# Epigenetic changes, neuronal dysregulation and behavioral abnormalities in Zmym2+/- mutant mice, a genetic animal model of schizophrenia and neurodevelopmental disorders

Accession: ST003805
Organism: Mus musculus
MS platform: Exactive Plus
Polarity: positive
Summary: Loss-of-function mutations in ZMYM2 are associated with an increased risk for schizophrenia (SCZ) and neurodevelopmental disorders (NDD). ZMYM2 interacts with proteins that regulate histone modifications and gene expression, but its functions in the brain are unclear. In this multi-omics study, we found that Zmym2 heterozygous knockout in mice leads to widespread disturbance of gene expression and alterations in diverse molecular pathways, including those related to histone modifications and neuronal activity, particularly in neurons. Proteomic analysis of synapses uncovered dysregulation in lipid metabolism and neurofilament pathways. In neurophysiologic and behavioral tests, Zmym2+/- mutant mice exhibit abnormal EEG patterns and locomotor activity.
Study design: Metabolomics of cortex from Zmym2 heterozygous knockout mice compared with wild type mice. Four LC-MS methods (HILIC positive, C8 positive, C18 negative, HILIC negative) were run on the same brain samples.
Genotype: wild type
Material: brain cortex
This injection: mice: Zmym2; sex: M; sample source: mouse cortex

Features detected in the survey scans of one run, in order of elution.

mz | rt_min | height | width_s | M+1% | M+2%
800.520 | 8.09 | 8.5e4 | 4 | 55 | -
719.572 | 8.10 | 3.2e5 | 3 | 46 | -
736.493 | 8.10 | 1.3e5 | 3 | 47 | -
367.337 | 8.11 | 7.3e4 | 4 | - | -
457.273 | 8.11 | 1.8e5 | 38 | - | -
731.544 | 8.13 | 3.0e5 | 10 | 25 | -
558.488 | 8.14 | 5.1e5 | 4 | - | -
806.546 | 8.14 | 1.8e5 | 3 | 47 | -
726.590 | 8.14 | 1.2e5 | 4 | 51 | -
536.505 | 8.15 | 2.2e5 | 3 | 35 | -
559.491 | 8.15 | 2.1e5 | 3 | - | -
878.497 | 8.15 | 9.5e4 | 3 | 42 | -
856.515 | 8.15 | 4.9e5 | 4 | 58 | 17
832.515 | 8.15 | 9.4e4 | 4 | 54 | -
754.540 | 8.16 | 6.9e5 | 4 | 50 | 14
413.267 | 8.16 | 2.4e5 | 52 | - | -
549.415 | 8.16 | 1.2e5 | 5 | 36 | -
518.495 | 8.16 | 8.3e4 | 4 | - | -
544.459 | 8.16 | 1.3e5 | 5 | - | -
776.235 | 8.17 | 2.0e5 | 3 | 69 | 52
900.562 | 8.17 | 1.0e5 | 4 | 50 | -
828.558 | 8.17 | 7.5e4 | 3 | 52 | -
750.566 | 8.17 | 7.5e4 | 5 | 68 | -
668.621 | 8.18 | 1.7e5 | 5 | 48 | -
786.508 | 8.18 | 8.2e4 | 4 | 42 | -
441.395 | 8.19 | 1.7e5 | 6 | - | -
509.506 | 8.20 | 3.5e5 | 5 | 35 | -
680.548 | 8.20 | 1.5e5 | 6 | 46 | -
718.540 | 8.22 | 2.1e5 | 13 | 49 | 17
882.530 | 8.23 | 3.7e5 | 4 | - | -
722.556 | 8.24 | 5.8e5 | 3 | 48 | -
700.574 | 8.24 | 1.6e5 | 3 | 54 | -
514.485 | 8.24 | 1.0e5 | 10 | - | -
764.566 | 8.25 | 5.8e5 | 5 | 46 | -
742.584 | 8.25 | 1.8e5 | 5 | - | -
784.490 | 8.25 | 1.1e5 | 6 | 51 | -
252.046 | 8.25 | 2.9e5 | 48 | - | -
746.579 | 8.25 | 7.6e4 | 4 | - | -
576.498 | 8.26 | 1.4e5 | 4 | 38 | -
724.570 | 8.26 | 7.8e4 | 5 | - | -
455.411 | 8.26 | 1.5e5 | 5 | - | -
743.588 | 8.26 | 8.8e4 | 5 | 31 | -
554.515 | 8.26 | 8.7e4 | 11 | - | -
626.217 | 8.28 | 1.6e5 | 3 | 63 | 39
807.566 | 8.30 | 8.5e4 | 5 | - | -
623.505 | 8.30 | 3.9e5 | 4 | 46 | 12
826.537 | 8.30 | 2.6e5 | 7 | 52 | -
714.507 | 8.31 | 8.0e4 | 5 | 59 | -
905.516 | 8.31 | 2.7e5 | 3 | 55 | -
803.913 | 8.31 | 1.5e5 | 4 | - | -
760.490 | 8.31 | 1.3e5 | 3 | - | -
927.498 | 8.31 | 1.3e5 | 3 | 48 | -
707.594 | 8.31 | 1.1e5 | 4 | - | -
807.478 | 8.31 | 7.8e4 | 3 | - | -
746.499 | 8.31 | 7.4e4 | 3 | - | -
372.747 | 8.31 | 1.4e5 | 2 | 39 | -
814.903 | 8.31 | 9.6e4 | 4 | 62 | -
786.480 | 8.31 | 8.8e4 | 3 | - | -
846.399 | 8.31 | 8.0e4 | 2 | - | -
881.487 | 8.31 | 7.3e4 | 1 | - | -
795.929 | 8.32 | 5.4e5 | 4 | 86 | -
840.536 | 8.32 | 3.7e5 | 3 | 42 | -
806.920 | 8.32 | 3.4e5 | 3 | 94 | -
729.022 | 8.32 | 2.0e5 | 2 | - | -
274.093 | 8.32 | 1.1e5 | 4 | - | -
717.531 | 8.32 | 9.2e4 | 3 | 85 | -
829.474 | 8.32 | 8.0e4 | 3 | - | -
796.509 | 8.32 | 6.7e5 | 3 | 46 | 16
784.938 | 8.32 | 5.5e5 | 3 | 81 | -
744.495 | 8.32 | 4.6e5 | 3 | 41 | -
692.921 | 8.32 | 2.7e5 | 3 | 64 | -
765.444 | 8.32 | 1.8e5 | 2 | - | -
985.530 | 8.32 | 1.7e5 | 3 | - | -
764.594 | 8.32 | 1.4e5 | 3 | - | -
884.536 | 8.32 | 1.4e5 | 5 | - | -
734.572 | 8.32 | 1.3e5 | 5 | 56 | -
849.408 | 8.32 | 1.0e5 | 3 | 97 | -
835.410 | 8.32 | 8.7e4 | 3 | 81 | -
765.945 | 8.32 | 7.6e4 | 4 | - | -
775.452 | 8.33 | 4.4e5 | 3 | - | -
803.541 | 8.33 | 3.3e5 | 6 | - | -
792.920 | 8.33 | 2.3e5 | 3 | 93 | -
804.414 | 8.33 | 9.1e4 | 4 | 62 | -
916.526 | 8.33 | 9.0e4 | 3 | - | -
292.103 | 8.33 | 9.0e4 | 4 | - | -
365.278 | 8.33 | 8.8e4 | 19 | - | -
868.522 | 8.33 | 1.5e5 | 4 | 58 | 50
887.515 | 8.33 | 1.4e5 | 6 | - | -
968.541 | 8.33 | 9.7e4 | 2 | - | -
717.231 | 8.33 | 9.7e4 | 3 | - | -
744.600 | 8.34 | 6.6e5 | 3 | 47 | 16
858.503 | 8.34 | 3.5e5 | 3 | 49 | -
810.528 | 8.34 | 2.3e5 | 3 | - | -
764.942 | 8.34 | 1.8e5 | 3 | - | -
535.435 | 8.34 | 1.6e5 | 7 | - | -
775.956 | 8.34 | 1.3e5 | 3 | - | -
782.466 | 8.34 | 7.9e4 | 6 | - | -
584.504 | 8.34 | 7.2e4 | 3 | - | -
792.555 | 8.34 | 6.3e5 | 4 | 46 | -
553.425 | 8.34 | 2.8e5 | 5 | 40 | -
766.581 | 8.34 | 2.6e5 | 4 | 49 | -
880.486 | 8.34 | 1.2e5 | 3 | - | -
986.533 | 8.34 | 1.0e5 | 3 | - | -
428.373 | 8.34 | 1.0e5 | 32 | - | -
776.582 | 8.34 | 1.0e5 | 3 | - | -
736.928 | 8.34 | 8.9e4 | 4 | 74 | -
547.435 | 8.34 | 7.9e4 | 13 | - | -
718.230 | 8.34 | 7.5e4 | 2 | - | -
802.537 | 8.35 | 7.0e5 | 6 | - | -
824.557 | 8.35 | 4.0e5 | 3 | 63 | -
716.230 | 8.35 | 1.3e5 | 3 | - | -
831.500 | 8.35 | 1.3e5 | 4 | - | -
750.508 | 8.35 | 1.2e5 | 4 | - | -
741.532 | 8.35 | 1.3e5 | 4 | 53 | -
812.548 | 8.35 | 1.2e5 | 2 | - | -
794.558 | 8.35 | 8.7e4 | 4 | - | -
965.468 | 8.35 | 7.2e4 | 5 | - | -
830.497 | 8.36 | 2.3e5 | 4 | - | -
811.539 | 8.36 | 9.2e4 | 4 | - | -
852.479 | 8.36 | 8.1e4 | 5 | - | -
580.496 | 8.36 | 7.7e4 | 4 | - | -
815.034 | 8.36 | 7.2e4 | 3 | - | -
369.352 | 8.36 | 3.3e5 | 7 | 32 | -
897.482 | 8.36 | 3.0e5 | 3 | - | -
658.527 | 8.36 | 9.6e4 | 7 | - | -
495.442 | 8.36 | 9.4e4 | 7 | - | -
888.518 | 8.36 | 9.4e4 | 5 | - | -
562.485 | 8.36 | 9.0e4 | 3 | - | -
890.577 | 8.36 | 7.9e4 | 3 | - | -
988.477 | 8.37 | 1.8e5 | 4 | 82 | -
492.442 | 8.37 | 1.8e5 | 4 | 35 | -
736.586 | 8.37 | 1.2e5 | 3 | 65 | -
569.383 | 8.37 | 4.4e5 | 5 | 33 | -
752.521 | 8.37 | 7.6e4 | 3 | - | -
903.499 | 8.38 | 7.4e5 | 3 | 48 | -
450.359 | 8.38 | 6.4e5 | 60 | - | -
506.458 | 8.38 | 9.3e4 | 4 | - | -
430.391 | 8.38 | 8.3e4 | 28 | - | -
982.459 | 8.38 | 9.5e4 | 3 | - | -
530.479 | 8.38 | 7.6e4 | 5 | - | -
744.556 | 8.39 | 3.8e5 | 5 | 43 | 15
578.443 | 8.39 | 2.2e5 | 3 | 35 | -
639.498 | 8.39 | 2.2e5 | 5 | 25 | -
898.486 | 8.39 | 1.7e5 | 4 | 52 | -
760.516 | 8.39 | 1.6e5 | 4 | 46 | -
245.132 | 8.39 | 1.1e5 | 60 | - | -
585.357 | 8.39 | 9.6e4 | 4 | - | -
497.398 | 8.39 | 8.8e4 | 6 | - | -
892.527 | 8.39 | 7.9e4 | 2 | - | -
834.505 | 8.39 | 2.6e5 | 3 | - | -
961.531 | 8.39 | 2.5e5 | 3 | 48 | -
439.416 | 8.39 | 2.1e5 | 6 | - | -
502.484 | 8.39 | 9.5e4 | 6 | - | -
575.505 | 8.39 | 8.4e4 | 7 | - | -
456.442 | 8.40 | 1.4e5 | 5 | - | -
285.243 | 8.40 | 1.1e5 | 17 | - | -
856.489 | 8.40 | 9.7e4 | 4 | 46 | -
852.554 | 8.40 | 4.8e5 | 6 | 52 | -
493.424 | 8.40 | 2.2e5 | 5 | 37 | -
835.508 | 8.40 | 1.3e5 | 3 | - | -
937.532 | 8.40 | 1.1e5 | 6 | 55 | -
453.431 | 8.40 | 9.0e4 | 8 | - | -
469.391 | 8.40 | 7.5e4 | 8 | - | -
768.556 | 8.41 | 6.1e5 | 4 | 55 | 16
720.564 | 8.41 | 5.5e5 | 3 | 45 | 13
451.362 | 8.41 | 2.1e5 | 59 | - | -
741.493 | 8.41 | 1.8e5 | 3 | 37 | -
523.473 | 8.41 | 1.2e5 | 4 | - | -
815.537 | 8.41 | 9.2e4 | 6 | - | -
726.590 | 8.41 | 2.8e5 | 8 | 49 | -
778.537 | 8.41 | 2.4e5 | 11 | - | -
394.296 | 8.41 | 1.2e5 | 58 | - | -
764.544 | 8.41 | 8.4e4 | 2 | - | -
668.349 | 8.41 | 7.2e4 | 29 | - | -
784.515 | 8.42 | 4.7e5 | 4 | 45 | 13
810.504 | 8.42 | 1.8e5 | 4 | 62 | -
434.276 | 8.42 | 1.3e5 | 61 | - | -
724.573 | 8.42 | 9.2e4 | 4 | - | -
793.501 | 8.42 | 2.5e5 | 3 | - | -
832.489 | 8.42 | 9.0e4 | 3 | - | -
806.496 | 8.42 | 7.7e4 | 5 | - | -
815.481 | 8.43 | 1.3e5 | 3 | - | -
794.505 | 8.43 | 1.2e5 | 4 | - | -
788.549 | 8.44 | 4.4e5 | 3 | 47 | -
425.400 | 8.44 | 2.4e5 | 7 | - | -
764.562 | 8.44 | 1.9e5 | 3 | 43 | -
304.285 | 8.45 | 1.5e5 | 155 | - | -
488.469 | 8.45 | 7.2e4 | 4 | - | -
519.440 | 8.45 | 1.2e5 | 5 | - | -
926.577 | 8.45 | 1.2e5 | 5 | - | -
779.541 | 8.45 | 1.2e5 | 12 | - | -
274.093 | 8.45 | 8.8e4 | 3 | - | -
649.520 | 8.45 | 8.4e4 | 5 | - | -
908.469 | 8.45 | 8.1e4 | 4 | - | -
776.583 | 8.46 | 8.4e4 | 5 | - | -
523.521 | 8.46 | 8.1e4 | 5 | - | -
733.505 | 8.47 | 2.2e5 | 5 | - | -
791.612 | 8.47 | 1.7e5 | 7 | 32 | -
855.490 | 8.47 | 1.4e5 | 3 | - | -
740.520 | 8.47 | 1.3e5 | 5 | - | -
876.474 | 8.47 | 1.2e5 | 5 | - | -
927.582 | 8.47 | 9.7e4 | 3 | - | -
343.213 | 8.47 | 8.8e4 | 104 | - | -
866.552 | 8.47 | 3.9e5 | 5 | 55 | -
385.755 | 8.47 | 2.1e5 | 4 | 57 | -
791.544 | 8.47 | 1.2e5 | 2 | - | -
881.589 | 8.47 | 1.2e5 | 4 | - | -
528.427 | 8.47 | 9.5e4 | 7 | - | -
833.496 | 8.47 | 8.2e4 | 4 | - | -
591.381 | 8.47 | 8.1e4 | 2 | - | -
755.038 | 8.47 | 6.7e5 | 3 | 23 | -
770.511 | 8.47 | 6.5e5 | 7 | 65 | 23
838.538 | 8.47 | 6.2e5 | 3 | - | -
744.048 | 8.47 | 2.1e5 | 3 | - | -
483.442 | 8.47 | 7.2e4 | 18 | - | -
690.509 | 8.48 | 6.7e5 | 3 | 49 | 13
790.608 | 8.48 | 3.9e5 | 6 | - | -
733.613 | 8.48 | 2.5e5 | 6 | - | -
812.494 | 8.48 | 1.4e5 | 6 | - | -
528.500 | 8.48 | 1.3e5 | 6 | - | -
657.235 | 8.48 | 1.0e5 | 5 | - | -
804.036 | 8.48 | 9.9e4 | 1 | - | -
712.492 | 8.48 | 8.4e4 | 3 | - | -
787.510 | 8.48 | 8.3e4 | 3 | - | -
432.886 | 8.48 | 7.8e4 | 9 | - | -
901.487 | 8.48 | 7.5e4 | 2 | - | -
566.214 | 8.48 | 7.3e4 | 3 | - | -
853.526 | 8.48 | 1.3e5 | 2 | - | -
371.328 | 8.48 | 7.9e4 | 28 | - | -
522.517 | 8.48 | 7.7e4 | 3 | - | -
934.011 | 8.48 | 7.3e4 | 3 | - | -
750.586 | 8.49 | 5.2e5 | 3 | - | -
740.548 | 8.49 | 5.1e5 | 3 | - | -
710.594 | 8.49 | 3.3e5 | 4 | 64 | 26
846.510 | 8.49 | 1.4e5 | 2 | 55 | -
790.553 | 8.49 | 8.6e4 | 5 | - | -
584.490 | 8.49 | 8.6e4 | 5 | - | -
282.280 | 8.49 | 7.8e4 | 4 | - | -
852.522 | 8.50 | 2.1e5 | 3 | - | -
878.494 | 8.50 | 2.0e5 | 5 | 47 | -
842.526 | 8.50 | 1.7e5 | 5 | - | -
741.552 | 8.50 | 2.7e5 | 3 | - | -
576.477 | 8.50 | 2.4e5 | 3 | 47 | -
773.587 | 8.50 | 1.1e5 | 3 | - | -
526.485 | 8.50 | 7.9e4 | 2 | - | -
400.343 | 8.50 | 7.6e4 | 12 | - | -
776.523 | 8.51 | 1.1e5 | 4 | - | -
414.358 | 8.51 | 1.1e5 | 33 | - | -
679.513 | 8.51 | 9.2e4 | 1 | - | -
856.512 | 8.51 | 5.0e5 | 5 | 57 | 20
442.390 | 8.51 | 9.3e4 | 14 | - | -
929.514 | 8.51 | 6.3e5 | 3 | - | -
837.551 | 8.51 | 2.2e5 | 3 | - | -
931.521 | 8.51 | 1.2e5 | 2 | - | -
316.286 | 8.51 | 7.5e4 | 35 | - | -
424.364 | 8.51 | 7.4e4 | 34 | - | -
753.055 | 8.52 | 3.1e5 | 3 | 42 | -
760.588 | 8.52 | 1.5e5 | 5 | 57 | -
1014.492 | 8.52 | 1.4e5 | 2 | - | -
842.024 | 8.52 | 1.3e5 | 2 | - | -
841.046 | 8.52 | 1.1e5 | 3 | - | -
752.075 | 8.52 | 1.0e5 | 2 | - | -
800.578 | 8.52 | 8.6e4 | 2 | - | -
769.558 | 8.52 | 8.3e4 | 2 | - | -
863.588 | 8.52 | 8.2e4 | 1 | - | -
488.469 | 8.52 | 7.2e4 | 2 | - | -
928.509 | 8.52 | 2.3e5 | 3 | - | -
923.499 | 8.52 | 2.3e5 | 3 | 74 | -
819.561 | 8.52 | 2.2e5 | 3 | 40 | -
384.273 | 8.52 | 1.6e5 | 5 | - | -
753.554 | 8.52 | 1.3e5 | 4 | 96 | -
916.593 | 8.52 | 1.2e5 | 3 | - | -
601.520 | 8.52 | 1.2e5 | 4 | - | -
727.573 | 8.52 | 1.0e5 | 1 | - | -
838.037 | 8.52 | 8.7e4 | 3 | - | -
561.451 | 8.52 | 8.6e4 | 4 | - | -
430.889 | 8.52 | 8.3e4 | 3 | - | -
549.451 | 8.52 | 7.7e4 | 2 | - | -
458.421 | 8.52 | 7.4e4 | 2 | - | -
467.374 | 8.52 | 7.2e4 | 2 | - | -
370.356 | 8.52 | 7.2e4 | 3 | - | -
705.592 | 8.53 | 7.0e5 | 4 | 50 | -
930.518 | 8.53 | 3.4e5 | 4 | - | -
767.547 | 8.53 | 3.2e5 | 3 | - | -
738.508 | 8.53 | 1.3e5 | 5 | - | -
512.469 | 8.53 | 1.1e5 | 4 | - | -
407.353 | 8.53 | 7.4e4 | 10 | - | -
906.528 | 8.53 | 5.3e5 | 3 | - | -
749.618 | 8.53 | 3.0e5 | 3 | 45 | -
790.062 | 8.53 | 2.6e5 | 2 | 71 | -
778.596 | 8.53 | 2.5e5 | 3 | 46 | -
786.532 | 8.53 | 1.7e5 | 2 | - | -
548.505 | 8.53 | 1.2e5 | 15 | - | -
758.511 | 8.53 | 1.1e5 | 3 | - | -
927.004 | 8.53 | 7.4e4 | 2 | - | -
827.512 | 8.54 | 2.5e5 | 3 | - | -
763.605 | 8.54 | 1.8e5 | 2 | - | -
526.412 | 8.54 | 8.1e4 | 2 | - | -
767.510 | 8.54 | 7.4e4 | 2 | - | -
793.051 | 8.54 | 1.4e5 | 2 | - | -
748.536 | 8.54 | 1.2e5 | 2 | - | -
750.552 | 8.54 | 1.0e5 | 2 | - | -
365.306 | 8.54 | 7.9e4 | 2 | - | -
469.426 | 8.55 | 9.9e4 | 6 | - | -
762.602 | 8.55 | 3.2e5 | 4 | - | -
940.564 | 8.55 | 2.1e5 | 3 | - | -
879.033 | 8.55 | 8.6e4 | 2 | - | -
810.527 | 8.55 | 7.4e5 | 4 | 48 | -
746.578 | 8.55 | 4.9e5 | 5 | - | -
781.053 | 8.55 | 4.4e5 | 2 | - | -
786.046 | 8.55 | 2.8e5 | 1 | - | -
795.576 | 8.55 | 2.5e5 | 3 | - | -
490.426 | 8.55 | 2.3e5 | 3 | - | -
896.542 | 8.56 | 6.6e5 | 4 | 63 | -
790.565 | 8.56 | 3.6e5 | 3 | - | -
421.336 | 8.56 | 1.3e5 | 6 | - | -
845.528 | 8.56 | 6.9e5 | 5 | - | -
819.019 | 8.56 | 3.1e5 | 3 | - | -
890.518 | 8.56 | 2.1e5 | 2 | - | -
484.400 | 8.56 | 1.7e5 | 1 | - | -
423.265 | 8.57 | 2.6e5 | 3 | - | -
817.559 | 8.57 | 7.2e5 | 4 | 113 | -
804.519 | 8.57 | 4.1e5 | 3 | 65 | -
747.582 | 8.57 | 2.6e5 | 3 | - | -
696.649 | 8.57 | 1.5e5 | 2 | - | -
329.160 | 8.57 | 1.1e5 | 106 | - | -
814.538 | 8.58 | 6.1e5 | 4 | - | -
846.531 | 8.58 | 3.4e5 | 5 | - | -
714.511 | 8.58 | 1.7e5 | 3 | - | -
524.555 | 8.58 | 1.4e5 | 66 | - | -
551.504 | 8.58 | 6.2e5 | 4 | 44 | -
807.676 | 8.58 | 5.9e5 | 3 | - | -
770.572 | 8.58 | 2.5e5 | 5 | - | -
226.217 | 8.58 | 1.2e5 | 4 | - | -
741.549 | 8.59 | 3.2e5 | 2 | - | -
422.763 | 8.59 | 5.6e5 | 3 | - | -
815.540 | 8.59 | 3.8e5 | 2 | - | -
822.604 | 8.59 | 3.7e5 | 3 | - | -
815.511 | 8.59 | 2.6e5 | 2 | - | -
802.478 | 8.59 | 5.9e5 | 3 | 48 | -
783.999 | 8.59 | 3.5e5 | 3 | - | -
865.629 | 8.60 | 4.6e5 | 5 | - | -
805.024 | 8.60 | 3.7e5 | 4 | - | -
747.604 | 8.60 | 3.7e5 | 4 | - | -
746.514 | 8.60 | 4.1e5 | 6 | 47 | -
284.296 | 8.60 | 2.0e5 | 2 | - | -
809.494 | 8.61 | 4.5e5 | 4 | - | -
368.426 | 8.61 | 2.0e5 | 2 | - | -
865.530 | 8.61 | 6.7e5 | 2 | - | -
515.414 | 8.61 | 4.5e5 | 3 | - | -
425.400 | 8.62 | 1.4e5 | 2 | - | -
221.745 | 8.62 | 1.1e5 | 1 | - | -
816.622 | 8.62 | 2.2e5 | 3 | - | -
848.541 | 8.62 | 2.1e5 | 2 | - | -
816.553 | 8.63 | 6.3e5 | 2 | 95 | -
398.763 | 8.63 | 1.4e5 | 3 | - | -
762.583 | 8.63 | 5.3e5 | 3 | - | -
796.527 | 8.63 | 5.0e5 | 4 | - | -
329.160 | 8.63 | 1.4e5 | 2 | - | -
369.352 | 8.63 | 1.4e5 | 3 | - | -
822.529 | 8.63 | 5.0e5 | 6 | - | -
890.575 | 8.63 | 3.3e5 | 3 | - | -
866.528 | 8.63 | 3.2e5 | 6 | - | -
738.506 | 8.63 | 3.0e5 | 2 | - | -
838.544 | 8.63 | 2.0e5 | 2 | - | -
842.629 | 8.64 | 1.7e5 | 2 | - | -
793.055 | 8.64 | 6.4e5 | 3 | - | -
795.568 | 8.64 | 2.3e5 | 2 | - | -
873.545 | 8.65 | 5.4e5 | 5 | - | -
806.060 | 8.65 | 7.5e5 | 5 | - | -
782.064 | 8.65 | 5.1e5 | 4 | - | -
802.044 | 8.65 | 4.7e5 | 4 | 102 | -
317.325 | 8.65 | 3.9e5 | 199 | - | -
690.545 | 8.65 | 3.4e5 | 4 | - | -
781.021 | 8.65 | 3.2e5 | 2 | - | -
836.539 | 8.65 | 2.9e5 | 4 | - | -
792.516 | 8.66 | 3.3e5 | 4 | - | -
801.542 | 8.67 | 6.1e5 | 3 | 79 | -
810.530 | 8.67 | 3.8e5 | 3 | - | -
599.505 | 8.67 | 2.9e5 | 2 | - | -
780.522 | 8.67 | 2.6e5 | 3 | - | -
823.533 | 8.67 | 2.5e5 | 5 | - | -
329.160 | 8.67 | 1.4e5 | 6 | - | -
916.567 | 8.67 | 3.9e5 | 3 | - | -
837.548 | 8.67 | 2.8e5 | 4 | - | -
411.265 | 8.67 | 3.5e5 | 4 | - | -
722.513 | 8.67 | 3.4e5 | 3 | - | -
550.630 | 8.68 | 1.7e5 | 3 | - | -
602.492 | 8.69 | 5.7e5 | 3 | 41 | -
654.334 | 8.69 | 2.3e5 | 3 | - | -
572.490 | 8.69 | 2.1e5 | 5 | - | -
439.416 | 8.69 | 1.9e5 | 5 | - | -
655.338 | 8.69 | 1.9e5 | 2 | - | -
808.489 | 8.69 | 1.7e5 | 2 | - | -
806.649 | 8.69 | 1.6e5 | 2 | - | -
515.414 | 8.69 | 1.6e5 | 5 | - | -
622.590 | 8.69 | 3.6e5 | 4 | - | -
772.594 | 8.69 | 2.6e5 | 3 | 60 | -
381.299 | 8.69 | 1.7e5 | 4 | - | -
433.332 | 8.70 | 1.7e5 | 4 | - | -
